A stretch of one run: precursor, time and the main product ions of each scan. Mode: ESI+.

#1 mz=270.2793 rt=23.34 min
[158.1503, 39] [188.0923, 5] [195.1048, 10] [214.1012, 5] [217.2362, 5] [225.1682, 9] [234.1364, 10] [242.2486, 6] [252.1855, 100] [253.2348, 61]

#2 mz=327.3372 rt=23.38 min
[95.0863, 2] [97.1014, 2] [98.9843, 100] [109.1017, 3] [174.9924, 19] [233.0369, 5]

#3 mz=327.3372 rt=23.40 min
[175.0028, 10] [197.1048, 4] [250.9702, 100] [251.9447, 4] [253.2858, 9] [267.1523, 19] [282.2800, 5] [285.3489, 4] [309.2119, 18] [310.2267, 8]

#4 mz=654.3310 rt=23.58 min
[392.2943, 4] [469.4464, 7] [513.5233, 6] [591.4509, 7] [598.3156, 5] [609.5414, 6] [619.4047, 4] [636.3874, 19] [637.3253, 100] [638.1530, 4]

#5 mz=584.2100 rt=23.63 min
[223.0199, 4] [225.0291, 3] [357.0508, 4] [371.1211, 35] [372.1051, 27] [373.0978, 100] [447.0582, 2] [520.5121, 2] [521.1588, 16]

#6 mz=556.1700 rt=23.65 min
[311.2917, 32] [316.1519, 31] [373.2012, 39] [475.4648, 21] [493.4888, 46] [510.5527, 28] [511.3533, 61] [521.3997, 23] [538.4069, 84] [539.3838, 100]

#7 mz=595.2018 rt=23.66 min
[373.2126, 12] [454.4086, 84] [465.2427, 13] [531.9213, 18] [535.2571, 17] [550.4523, 16] [576.6981, 25] [577.4360, 100] [578.2937, 13] [579.0861, 27]

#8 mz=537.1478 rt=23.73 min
[149.0449, 95] [281.0514, 81] [282.0516, 88] [299.0618, 100] [300.0623, 100] [344.9771, 21] [345.9774, 26] [360.0305, 23] [415.0367, 25] [416.0371, 74]

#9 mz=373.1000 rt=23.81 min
[149.0449, 4] [266.9973, 8] [268.9956, 19] [283.0479, 4] [285.0093, 30] [286.0091, 17] [287.0065, 100] [301.0578, 5] [341.0319, 6] [357.0677, 72]

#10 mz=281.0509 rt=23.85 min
[248.9889, 1] [265.0200, 20] [266.9988, 5] [281.0515, 100]

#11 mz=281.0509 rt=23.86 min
[113.1028, 4] [206.2539, 5] [207.0927, 5] [221.0894, 8] [223.1747, 7] [235.2344, 14] [245.2266, 10] [263.2072, 100] [264.2322, 13] [265.2115, 4]

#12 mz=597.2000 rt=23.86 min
[339.3138, 13] [357.4095, 11] [367.4093, 17] [369.2199, 21] [456.4125, 47] [534.4132, 20] [537.4314, 11] [541.1808, 100] [552.4552, 14] [579.3973, 50]

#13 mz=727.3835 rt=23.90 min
[184.0576, 22] [461.2774, 13] [607.7276, 39] [629.5977, 100] [633.6703, 13] [667.4016, 25] [668.6346, 17] [669.5291, 70] [681.5247, 19] [709.3276, 73]

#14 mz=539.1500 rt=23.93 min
[184.1672, 8] [282.0588, 8] [283.0950, 9] [284.0844, 12] [493.4637, 19] [494.3714, 16] [506.1102, 35] [520.4012, 20] [521.4822, 37] [522.3019, 100]

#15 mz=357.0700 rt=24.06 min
[266.9985, 2] [267.9996, 2] [268.9959, 7] [270.9755, 2] [285.0097, 11] [286.0099, 10] [287.0067, 38] [341.0362, 2] [357.0677, 100]

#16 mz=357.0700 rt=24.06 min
[245.0392, 5] [247.1372, 10] [265.1872, 27] [266.9834, 30] [267.9215, 25] [268.9395, 100] [283.2009, 21] [287.0811, 6] [339.2724, 30] [341.0305, 6]

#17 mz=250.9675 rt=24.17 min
[117.1486, 8] [123.0636, 22] [167.1100, 8] [175.0939, 34] [193.1677, 15] [205.2116, 31] [209.1135, 11] [209.9003, 8] [215.1921, 23] [233.1654, 100]

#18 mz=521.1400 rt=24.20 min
[281.0041, 22] [281.9909, 10] [283.0181, 28] [417.0842, 3] [475.2299, 4] [476.2981, 6] [502.4680, 6] [503.3778, 11] [504.3368, 7] [505.1378, 100]

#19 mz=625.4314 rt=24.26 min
[219.0315, 53] [369.1311, 28] [440.3376, 58] [482.4388, 33] [484.3719, 59] [567.3927, 42] [580.4728, 42] [606.7062, 31] [607.3488, 100] [608.3513, 46]

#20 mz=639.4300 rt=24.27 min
[100.1122, 100] [101.1152, 13] [184.0731, 27] [301.2111, 12] [338.0261, 6] [394.0930, 6] [526.1824, 11] [527.1843, 22] [582.2429, 17] [583.2473, 87]

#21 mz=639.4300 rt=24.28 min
[454.3570, 5] [498.4352, 6] [581.4330, 7] [582.2434, 25] [583.2759, 100] [584.2115, 5] [593.4105, 4] [594.4094, 18] [621.2537, 16] [622.2827, 7]

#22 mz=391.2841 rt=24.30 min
[71.0897, 14] [113.0569, 33] [148.9644, 94] [166.9416, 21] [261.0146, 22] [279.1031, 100] [328.0827, 2] [346.2740, 2] [373.3237, 13] [374.2134, 4]

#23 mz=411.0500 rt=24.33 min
[217.0179, 100] [327.0764, 2] [369.1261, 3]

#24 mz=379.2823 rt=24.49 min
[109.0764, 5] [317.3649, 5] [319.3922, 18] [321.2515, 10] [333.3747, 10] [334.3628, 15] [335.2020, 6] [336.1848, 5] [361.2275, 100] [362.2585, 22]

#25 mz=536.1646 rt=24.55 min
[149.0450, 61] [167.0554, 13] [221.0843, 13] [223.0637, 10] [281.0515, 79] [299.0620, 100] [341.0179, 12] [344.9766, 26] [359.0286, 15] [415.0371, 42]

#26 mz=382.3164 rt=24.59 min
[103.0549, 100] [123.0781, 3] [175.0510, 54] [319.2943, 3] [322.2703, 7] [337.2615, 32] [338.3878, 3] [341.2899, 3] [364.2799, 39] [365.3236, 13]

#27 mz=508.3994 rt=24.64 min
[141.1292, 2] [289.1415, 4] [307.1558, 46] [367.3570, 3] [421.2959, 3] [445.3494, 100] [463.2477, 40] [490.4066, 11] [491.2897, 2] [508.3996, 6]

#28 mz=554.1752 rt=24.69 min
[283.3084, 8] [413.3558, 11] [473.4872, 8] [491.3859, 30] [508.5336, 18] [509.4030, 57] [510.4130, 100] [535.4059, 15] [536.4037, 43] [537.5168, 39]

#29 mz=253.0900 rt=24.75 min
[139.0802, 5] [151.0712, 7] [169.1509, 7] [177.0378, 6] [193.1266, 11] [195.0105, 46] [197.1399, 16] [210.9760, 95] [217.1118, 12] [235.1469, 100]

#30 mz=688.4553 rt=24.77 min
[183.9902, 100] [431.0412, 4] [433.1700, 3] [483.5271, 2] [503.4449, 3] [505.4878, 4] [547.3939, 3] [653.5363, 5] [670.3918, 11] [671.4974, 11]

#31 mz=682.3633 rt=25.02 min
[165.0310, 24] [241.0618, 8] [297.1249, 16] [353.1873, 100] [393.0859, 7] [525.1616, 11] [525.2261, 21] [581.2144, 21] [581.2892, 59] [637.3423, 46]

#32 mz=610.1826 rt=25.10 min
[149.0448, 16] [184.0731, 22] [221.0841, 29] [239.0946, 11] [281.0511, 14] [285.0096, 28] [299.0617, 18] [355.0698, 100] [400.9843, 13] [415.0368, 9]

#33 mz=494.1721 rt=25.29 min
[307.2353, 6] [419.4302, 4] [431.2354, 32] [445.1021, 6] [448.3122, 8] [449.3498, 100] [458.5144, 4] [475.5031, 14] [476.4027, 54] [477.3565, 12]

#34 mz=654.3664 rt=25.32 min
[363.9622, 7] [469.3892, 8] [556.4630, 6] [573.4668, 9] [591.3736, 20] [596.3214, 8] [609.5261, 14] [611.5148, 8] [636.5016, 34] [637.3407, 100]

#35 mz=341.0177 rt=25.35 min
[91.0577, 1] [324.9872, 36] [341.0183, 100]

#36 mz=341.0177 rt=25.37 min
[267.1183, 9] [281.1679, 16] [285.2015, 12] [295.2157, 8] [296.2239, 9] [299.2506, 14] [322.2292, 11] [323.2350, 20] [324.9659, 100] [326.0160, 12]

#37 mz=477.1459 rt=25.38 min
[341.2969, 20] [361.2232, 11] [403.1747, 17] [414.3121, 13] [417.3380, 10] [419.1085, 12] [432.2523, 12] [440.8220, 9] [459.3867, 100] [460.4306, 80]

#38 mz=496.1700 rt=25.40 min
[91.8583, 5] [104.1071, 52] [184.0732, 100] [185.0942, 5] [260.0858, 4] [328.8862, 4] [341.0036, 6] [353.9268, 4] [355.3190, 6] [478.3289, 12]

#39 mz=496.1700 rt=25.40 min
[104.0630, 5] [184.0252, 15] [355.3729, 7] [433.3757, 12] [436.2058, 6] [447.1458, 11] [451.3511, 24] [452.3078, 5] [478.2865, 100] [479.3047, 17]

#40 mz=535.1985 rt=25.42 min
[195.0955, 20] [279.1880, 10] [341.1420, 18] [472.4014, 12] [475.3372, 40] [477.2555, 22] [490.2062, 22] [516.5222, 15] [517.4264, 100] [518.3743, 10]

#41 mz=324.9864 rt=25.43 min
[137.0820, 8] [212.0752, 10] [265.3219, 18] [266.7343, 16] [279.1794, 16] [280.2422, 9] [289.2589, 17] [306.3032, 32] [307.2194, 100] [308.2136, 9]

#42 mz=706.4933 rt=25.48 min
[183.9955, 100] [521.4445, 8] [565.3213, 11] [646.3958, 6] [648.4474, 43] [661.4908, 5] [662.5452, 13] [663.4612, 4] [688.4022, 20] [697.5929, 3]

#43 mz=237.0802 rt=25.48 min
[116.9683, 84] [134.9789, 11] [152.9895, 3] [195.0363, 100] [237.0800, 55]

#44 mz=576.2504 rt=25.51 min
[308.1157, 13] [386.3378, 20] [445.1108, 14] [513.3954, 22] [516.3934, 14] [518.4343, 15] [531.4650, 16] [540.5100, 16] [558.4398, 100] [559.4987, 56]

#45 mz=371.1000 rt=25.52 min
[116.9681, 30] [118.9838, 2] [159.0150, 3] [192.8972, 2] [195.0360, 100] [268.9500, 9] [285.0098, 11] [310.9970, 6] [329.0076, 3] [355.0701, 4]

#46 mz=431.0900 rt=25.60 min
[98.9843, 45] [149.0449, 44] [151.0416, 14] [311.2946, 78] [326.9840, 11] [341.0168, 11] [343.0157, 62] [359.0286, 17] [360.0294, 13] [361.0261, 100]

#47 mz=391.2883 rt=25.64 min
[113.0558, 35] [148.9369, 84] [166.9417, 16] [261.1459, 20] [279.1190, 100] [328.2142, 2] [346.2679, 2] [373.3008, 10] [374.2526, 3]

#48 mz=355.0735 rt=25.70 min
[103.0444, 100] [104.0289, 13] [175.0299, 67] [176.1002, 11] [255.0772, 9] [266.9643, 71] [336.2332, 9] [337.1996, 50] [338.2389, 17] [339.1942, 6]

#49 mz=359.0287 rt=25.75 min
[211.1446, 10] [247.1715, 10] [271.1147, 12] [296.2266, 16] [299.1172, 22] [303.2243, 15] [313.1452, 20] [314.2134, 58] [341.2241, 100] [342.2814, 21]

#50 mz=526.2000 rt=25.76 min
[341.3457, 4] [447.2278, 3] [448.1241, 15] [449.1566, 100] [463.3915, 7] [465.3349, 2] [481.4207, 13] [507.3901, 5] [508.4263, 21] [509.3964, 5]

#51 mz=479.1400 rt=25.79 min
[391.3760, 14] [417.4222, 12] [419.3072, 24] [421.2628, 13] [423.2281, 16] [434.3922, 18] [443.2602, 11] [460.2813, 15] [461.3661, 100] [462.2110, 9]

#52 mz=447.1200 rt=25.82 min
[149.0448, 44] [151.0417, 15] [225.0423, 8] [326.9852, 10] [341.0153, 13] [342.0169, 11] [343.0155, 68] [359.0285, 17] [360.0280, 14] [361.0259, 100]

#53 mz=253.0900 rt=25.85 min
[151.0623, 8] [169.0197, 7] [177.0191, 6] [193.1017, 15] [194.9753, 51] [207.1537, 16] [210.9710, 74] [217.1094, 16] [235.1776, 100] [236.0670, 8]

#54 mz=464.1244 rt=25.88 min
[171.1019, 8] [313.3540, 6] [334.2112, 7] [401.2964, 7] [408.2818, 7] [417.7455, 6] [419.3115, 58] [421.4374, 6] [446.4662, 65] [447.1571, 100]

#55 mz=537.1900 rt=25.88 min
[104.1070, 31] [149.0447, 66] [281.0511, 75] [282.0514, 82] [299.0617, 93] [300.0617, 100] [345.9758, 20] [360.0284, 22] [415.0361, 25] [416.0367, 93]

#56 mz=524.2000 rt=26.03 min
[183.9812, 21] [339.3639, 5] [445.3014, 2] [446.4432, 6] [447.1329, 62] [461.3823, 5] [479.2497, 8] [505.5267, 5] [506.3768, 100] [507.4160, 8]

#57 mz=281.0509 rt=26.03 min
[104.9921, 1] [137.0825, 1] [179.0925, 1] [221.1402, 1] [265.0198, 18] [266.9990, 4] [281.0513, 100]

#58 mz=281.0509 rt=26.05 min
[149.1673, 5] [221.1866, 12] [223.1324, 8] [225.2017, 5] [235.2350, 8] [236.1173, 6] [245.1994, 21] [262.2476, 5] [263.2110, 100] [264.2872, 10]

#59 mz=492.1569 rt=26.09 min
[100.1125, 7] [141.1278, 5] [194.0031, 3] [276.8488, 3] [320.3311, 100] [322.2813, 3] [338.3416, 47] [418.3054, 10] [473.4055, 3] [474.3340, 20]

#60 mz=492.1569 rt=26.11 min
[141.0466, 6] [289.2005, 4] [338.3630, 17] [342.1165, 3] [404.1333, 3] [429.4669, 5] [447.3600, 100] [473.4917, 6] [474.3882, 56] [475.3552, 8]

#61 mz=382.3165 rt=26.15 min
[103.0618, 100] [175.0324, 56] [248.2137, 4] [319.0684, 4] [322.1700, 5] [337.1613, 38] [338.2273, 6] [346.3517, 7] [364.2818, 49] [365.3008, 11]

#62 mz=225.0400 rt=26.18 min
[97.0698, 5] [141.0063, 5] [149.1348, 10] [151.1550, 6] [165.0620, 19] [183.0930, 25] [189.1930, 12] [197.1785, 6] [207.1200, 100] [209.0016, 64]

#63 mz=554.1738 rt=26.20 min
[199.0605, 43] [311.2648, 100] [413.3343, 8] [473.4782, 10] [491.3634, 43] [508.5626, 18] [509.3968, 34] [535.4988, 12] [536.3540, 34] [537.4297, 21]

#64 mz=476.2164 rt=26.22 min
[355.1620, 16] [371.0414, 100] [395.2369, 3] [413.2515, 7] [420.2517, 3] [431.1539, 5] [458.2642, 14] [459.4020, 18]

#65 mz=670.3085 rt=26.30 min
[505.2025, 2] [572.5707, 2] [583.3589, 4] [589.3535, 2] [613.4784, 3] [614.3719, 15] [652.7346, 18] [653.3819, 100] [654.1349, 3]

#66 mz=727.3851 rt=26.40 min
[369.1304, 11] [370.2290, 7] [607.5172, 9] [629.5233, 47] [653.3652, 23] [654.3992, 97] [667.4906, 6] [668.6642, 7] [669.3497, 100] [709.4688, 12]

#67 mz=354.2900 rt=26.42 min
[103.0458, 100] [175.0530, 73] [175.8497, 2] [266.9587, 27] [309.2682, 6] [336.2602, 14] [337.2331, 32]

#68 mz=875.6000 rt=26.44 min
[615.6532, 9] [690.6614, 87] [734.5951, 23] [788.5667, 24] [789.4916, 9] [815.6539, 11] [817.5034, 47] [839.5936, 28] [843.6776, 17] [857.5598, 100]

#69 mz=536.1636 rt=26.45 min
[104.1070, 10] [149.0448, 61] [167.0553, 13] [221.0841, 13] [281.0512, 82] [299.0618, 100] [341.0179, 11] [344.9762, 28] [359.0285, 15] [415.0367, 41]

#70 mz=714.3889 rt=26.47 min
[181.0260, 29] [184.0734, 70] [189.0312, 6] [245.0938, 8] [283.1096, 17] [313.1201, 37] [369.1831, 100] [557.2064, 52] [613.2693, 63] [669.3319, 20]

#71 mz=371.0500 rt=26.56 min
[116.9682, 15] [118.9838, 2] [159.0150, 3] [192.8974, 2] [195.0360, 100] [268.9500, 8] [310.9973, 10] [329.0077, 11] [353.0439, 4] [371.0552, 6]

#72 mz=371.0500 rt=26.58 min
[129.0347, 8] [147.0151, 6] [195.0081, 22] [241.2594, 6] [259.2057, 27] [295.0215, 10] [311.0721, 13] [329.0176, 99] [353.1797, 29] [355.1092, 100]

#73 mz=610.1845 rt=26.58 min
[149.0448, 16] [221.0841, 27] [239.0948, 12] [266.9992, 7] [281.0515, 16] [285.0097, 29] [299.0619, 19] [355.0698, 100] [400.9843, 11] [415.0364, 9]

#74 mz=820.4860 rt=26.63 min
[149.1017, 5] [184.0731, 100] [221.1507, 5] [313.2736, 11] [341.3070, 9] [350.6885, 5] [412.7943, 5] [481.9932, 5] [533.9328, 6] [734.6937, 5]

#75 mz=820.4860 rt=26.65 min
[313.2623, 16] [633.6703, 15] [635.6038, 100] [679.5526, 22] [722.6128, 13] [733.5955, 17] [761.5730, 11] [773.5859, 60] [789.5050, 90] [802.6060, 89]

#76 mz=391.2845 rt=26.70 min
[113.1517, 32] [148.9412, 100] [166.9719, 22] [260.9747, 24] [279.0868, 95] [331.2695, 3] [346.3043, 3] [355.2363, 2] [373.2139, 20] [374.1778, 3]

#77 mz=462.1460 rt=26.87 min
[122.9965, 3] [155.0589, 2] [341.2585, 3] [381.2254, 4] [399.2044, 11] [404.3340, 3] [417.2332, 7] [443.4019, 9] [444.4348, 28] [445.1313, 100]

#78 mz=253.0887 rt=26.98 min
[111.1523, 10] [151.1896, 8] [169.1060, 7] [179.2006, 7] [193.0895, 21] [195.0150, 69] [211.0204, 81] [217.1928, 19] [225.2662, 9] [235.1697, 100]

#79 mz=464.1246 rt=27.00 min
[401.2560, 9] [403.3725, 5] [404.3810, 7] [417.4014, 3] [418.4485, 6] [419.2980, 31] [428.3445, 7] [445.3238, 45] [446.3531, 100] [447.1038, 67]

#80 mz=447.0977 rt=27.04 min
[85.1040, 10] [141.1094, 43] [149.0322, 5] [289.1029, 52] [307.0996, 22] [343.0994, 5] [387.1319, 7] [429.0904, 44] [430.1846, 14] [431.0557, 100]

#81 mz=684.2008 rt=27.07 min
[149.0450, 29] [221.0843, 35] [225.0426, 33] [239.0945, 18] [285.0098, 23] [299.0621, 17] [341.0179, 66] [355.0697, 57] [359.0287, 100] [429.0884, 38]

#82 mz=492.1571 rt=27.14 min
[141.1047, 4] [289.1493, 3] [338.3524, 4] [429.2339, 7] [432.1242, 3] [447.2746, 100] [456.3549, 3] [473.4404, 8] [474.3672, 27] [475.3524, 5]

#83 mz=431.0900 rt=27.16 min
[98.9842, 33] [149.0448, 29] [208.9530, 11] [341.0180, 13] [342.0184, 13] [343.0157, 67] [359.0286, 19] [360.0294, 19] [361.0261, 100] [431.0870, 23]

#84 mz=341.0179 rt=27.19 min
[267.2909, 22] [281.2794, 47] [283.0105, 16] [285.2909, 26] [299.2526, 36] [305.1609, 18] [322.2702, 25] [323.1907, 100] [324.9280, 55] [326.0054, 37]

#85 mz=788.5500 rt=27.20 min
[184.0733, 100] [185.0770, 3] [277.1799, 12] [313.2744, 3] [603.5339, 33] [615.4613, 11] [647.4891, 6]

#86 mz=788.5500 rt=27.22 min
[183.9797, 4] [603.5374, 100] [604.2944, 3] [647.5433, 13] [756.5891, 5] [770.4844, 10]

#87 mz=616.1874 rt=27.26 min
[392.3121, 100] [448.4809, 36] [535.3993, 37] [557.3763, 32] [558.4432, 34] [573.4312, 26] [597.8114, 66] [598.5107, 57] [599.4145, 96] [607.2206, 74]

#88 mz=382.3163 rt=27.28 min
[103.0503, 100] [175.1157, 57] [308.2310, 3] [319.2101, 6] [322.1318, 4] [336.3701, 3] [337.2144, 24] [338.2460, 4] [364.2674, 35] [365.2438, 8]

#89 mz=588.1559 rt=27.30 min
[392.4556, 34] [447.3432, 20] [525.2564, 36] [530.3188, 34] [543.3568, 41] [544.5118, 29] [553.3478, 26] [569.5258, 26] [570.4042, 100] [571.3363, 36]

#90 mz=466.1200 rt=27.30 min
[100.1123, 2] [155.0106, 4] [294.3152, 100] [312.3261, 48] [392.2918, 15] [448.3180, 32]

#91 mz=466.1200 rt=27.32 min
[294.2246, 6] [312.2806, 31] [403.1365, 3] [406.3935, 2] [421.2901, 13] [422.1350, 2] [423.3862, 3] [447.3372, 5] [448.3021, 100] [449.1321, 13]

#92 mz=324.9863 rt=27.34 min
[265.1925, 13] [267.0236, 12] [279.2093, 11] [281.2090, 11] [283.1344, 10] [289.2516, 13] [306.1891, 16] [307.2053, 100] [308.2383, 13] [324.9881, 24]

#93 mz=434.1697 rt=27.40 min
[237.0953, 33] [385.1346, 100] [417.0196, 33]

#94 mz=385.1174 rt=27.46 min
[103.0755, 3] [149.0448, 26] [163.0604, 100] [167.0552, 5] [181.0710, 27] [237.0790, 6] [281.0511, 20] [297.0461, 6] [299.0617, 25] [324.3261, 31]

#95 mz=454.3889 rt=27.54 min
[95.0372, 7] [135.0152, 100] [153.0023, 2] [391.2451, 56] [409.2707, 23] [436.3709, 10] [437.3560, 6]

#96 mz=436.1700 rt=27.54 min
[98.9841, 11] [100.1121, 35] [102.1328, 4] [149.0237, 7] [163.0601, 13] [165.0558, 5] [166.1586, 4] [237.0790, 85] [238.0799, 35] [239.0755, 100]

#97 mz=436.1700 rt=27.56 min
[237.0166, 12] [238.0118, 6] [239.0153, 15] [324.8800, 2] [386.1831, 3] [387.0825, 100] [391.2356, 52] [417.3036, 6] [418.4133, 18] [419.1122, 30]

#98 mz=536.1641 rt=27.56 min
[149.0450, 61] [167.0556, 11] [221.0844, 12] [223.0636, 11] [281.0515, 85] [299.0621, 100] [341.0182, 11] [344.9767, 23] [359.0289, 15] [415.0370, 47]

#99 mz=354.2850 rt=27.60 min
[103.0571, 100] [175.0444, 74] [266.9475, 16] [309.1862, 5] [336.2661, 9] [337.1863, 37]

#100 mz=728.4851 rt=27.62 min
[183.9585, 100] [364.2624, 5] [390.2472, 6] [545.4923, 4] [587.5138, 4] [630.5288, 12] [665.4957, 5] [669.4584, 14] [710.5066, 15] [711.4855, 5]

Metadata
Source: Mus musculus
MS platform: LTQ Orbitrap Velos
Method: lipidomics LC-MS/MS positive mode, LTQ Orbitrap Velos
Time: 7 days
Material: lung
Project: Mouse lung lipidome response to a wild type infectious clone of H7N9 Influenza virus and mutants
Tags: omics, lipidomics, H7N9
